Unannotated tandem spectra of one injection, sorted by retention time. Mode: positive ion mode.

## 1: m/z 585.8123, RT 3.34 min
70.026 ; intensité 106
86.060 ; intensité 57
133.032 ; intensité 54
142.095 ; intensité 327
155.056 ; intensité 114
183.127 ; intensité 172
197.108 ; intensité 58
213.066 ; intensité 148
217.114 ; intensité 103
229.136 ; intensité 91
230.095 ; intensité 999
231.098 ; intensité 125
245.110 ; intensité 92
252.117 ; intensité 62
305.173 ; intensité 136
333.170 ; intensité 271
334.172 ; intensité 64
337.213 ; intensité 269
365.211 ; intensité 180
399.194 ; intensité 151
577.300 ; intensité 81
581.344 ; intensité 62

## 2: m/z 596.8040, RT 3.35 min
70.027 ; intensité 171
86.061 ; intensité 91
116.039 ; intensité 257
120.050 ; intensité 229
136.048 ; intensité 122
142.096 ; intensité 999
143.099 ; intensité 156
183.128 ; intensité 168
197.108 ; intensité 484
211.125 ; intensité 112
215.119 ; intensité 87
217.062 ; intensité 119
217.114 ; intensité 138
225.105 ; intensité 470
229.137 ; intensité 695
230.095 ; intensité 218
244.112 ; intensité 318
245.102 ; intensité 171
305.173 ; intensité 231
333.171 ; intensité 124
372.182 ; intensité 446
373.184 ; intensité 92

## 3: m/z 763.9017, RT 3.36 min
70.027 ; intensité 41
147.050 ; intensité 147
217.114 ; intensité 53
227.085 ; intensité 55
230.095 ; intensité 47
244.112 ; intensité 999
245.114 ; intensité 186
263.123 ; intensité 47
337.213 ; intensité 90
365.209 ; intensité 112
609.339 ; intensité 55
656.326 ; intensité 147
657.331 ; intensité 53

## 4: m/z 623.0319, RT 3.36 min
229.137 ; intensité 58
289.930 ; intensité 65
331.943 ; intensité 118
351.949 ; intensité 87
353.946 ; intensité 48
373.956 ; intensité 46
393.963 ; intensité 220
413.970 ; intensité 133
415.966 ; intensité 126
455.983 ; intensité 183
457.980 ; intensité 58
475.989 ; intensité 206
477.984 ; intensité 386
540.004 ; intensité 999
541.006 ; intensité 88
558.016 ; intensité 325
623.032 ; intensité 880

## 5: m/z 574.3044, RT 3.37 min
70.026 ; intensité 267
86.061 ; intensité 136
110.040 ; intensité 225
116.040 ; intensité 686
120.051 ; intensité 140
171.126 ; intensité 196
183.128 ; intensité 227
187.086 ; intensité 999
188.090 ; intensité 188
195.091 ; intensité 186
198.066 ; intensité 176
211.124 ; intensité 262
215.084 ; intensité 270
215.118 ; intensité 266
217.114 ; intensité 158
229.136 ; intensité 856
244.112 ; intensité 198
251.134 ; intensité 144
326.197 ; intensité 135
328.212 ; intensité 129
474.738 ; intensité 546
475.241 ; intensité 392

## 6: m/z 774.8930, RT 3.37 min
136.047 ; intensité 115
147.050 ; intensité 103
183.127 ; intensité 84
211.123 ; intensité 90
215.117 ; intensité 93
217.115 ; intensité 234
229.136 ; intensité 219
230.096 ; intensité 140
235.126 ; intensité 250
244.112 ; intensité 999
245.110 ; intensité 279
263.124 ; intensité 190
326.197 ; intensité 117
360.182 ; intensité 166
365.208 ; intensité 80
521.760 ; intensité 255
522.261 ; intensité 192
643.822 ; intensité 232
644.324 ; intensité 156
644.830 ; intensité 84
656.325 ; intensité 83
774.889 ; intensité 109

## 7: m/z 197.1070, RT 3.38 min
70.027 ; intensité 388
72.041 ; intensité 162
84.044 ; intensité 47
98.027 ; intensité 312
98.942 ; intensité 42
100.041 ; intensité 80
120.978 ; intensité 41
124.082 ; intensité 462
124.988 ; intensité 47
125.041 ; intensité 87
137.043 ; intensité 75
141.112 ; intensité 105
152.087 ; intensité 45
153.040 ; intensité 78
154.048 ; intensité 999
155.053 ; intensité 113
156.052 ; intensité 53
169.109 ; intensité 231
181.045 ; intensité 42
195.091 ; intensité 60
197.106 ; intensité 347

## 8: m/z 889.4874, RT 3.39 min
217.114 ; intensité 98
229.137 ; intensité 278
245.112 ; intensité 103
263.124 ; intensité 87
286.163 ; intensité 114
360.182 ; intensité 77
383.221 ; intensité 999
384.224 ; intensité 207
399.195 ; intensité 57
530.295 ; intensité 48
627.351 ; intensité 353
628.353 ; intensité 133
889.487 ; intensité 195

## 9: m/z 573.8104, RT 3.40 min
70.026 ; intensité 126
72.043 ; intensité 67
171.126 ; intensité 414
172.128 ; intensité 57
199.123 ; intensité 147
215.119 ; intensité 75
217.114 ; intensité 69
229.137 ; intensité 46
245.111 ; intensité 46
344.170 ; intensité 50
425.203 ; intensité 80
425.704 ; intensité 46
426.211 ; intensité 299
426.712 ; intensité 177
427.214 ; intensité 55
474.739 ; intensité 999
475.241 ; intensité 707
475.742 ; intensité 204

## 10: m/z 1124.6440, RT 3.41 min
342.171 ; intensité 94
344.172 ; intensité 99
454.224 ; intensité 45
455.260 ; intensité 128
472.236 ; intensité 89
472.287 ; intensité 44
555.328 ; intensité 45
583.324 ; intensité 421
584.326 ; intensité 135
585.328 ; intensité 42
653.403 ; intensité 83
682.394 ; intensité 64
781.464 ; intensité 517
782.468 ; intensité 214
783.472 ; intensité 60
926.504 ; intensité 999
927.507 ; intensité 468
928.509 ; intensité 154
1124.643 ; intensité 528

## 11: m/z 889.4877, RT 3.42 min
217.114 ; intensité 100
229.136 ; intensité 290
235.127 ; intensité 44
245.111 ; intensité 108
263.124 ; intensité 92
286.162 ; intensité 121
360.183 ; intensité 77
383.221 ; intensité 999
384.224 ; intensité 208
399.195 ; intensité 62
530.295 ; intensité 48
627.350 ; intensité 338
628.354 ; intensité 122
889.487 ; intensité 173

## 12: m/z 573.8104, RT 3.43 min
70.026 ; intensité 176
72.043 ; intensité 77
116.040 ; intensité 54
171.125 ; intensité 482
172.128 ; intensité 56
195.092 ; intensité 63
199.123 ; intensité 155
211.125 ; intensité 52
217.113 ; intensité 67
229.136 ; intensité 146
230.096 ; intensité 77
245.110 ; intensité 68
342.171 ; intensité 58
344.171 ; intensité 53
425.203 ; intensité 110
425.706 ; intensité 60
426.210 ; intensité 355
426.713 ; intensité 184
427.210 ; intensité 55
474.739 ; intensité 999
475.240 ; intensité 717
475.742 ; intensité 254

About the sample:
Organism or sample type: Staphylococcus sp.
Mass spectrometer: impact HD
Study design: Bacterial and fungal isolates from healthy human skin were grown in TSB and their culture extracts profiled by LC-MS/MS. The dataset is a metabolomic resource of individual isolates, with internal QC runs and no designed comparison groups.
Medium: TSB
Material: culture extract of skin isolate
Setting: human skin isolate
Extract: SPE HLB, 100% MeOH elution
Project: Human Skin Microbiome Isolates
Tags: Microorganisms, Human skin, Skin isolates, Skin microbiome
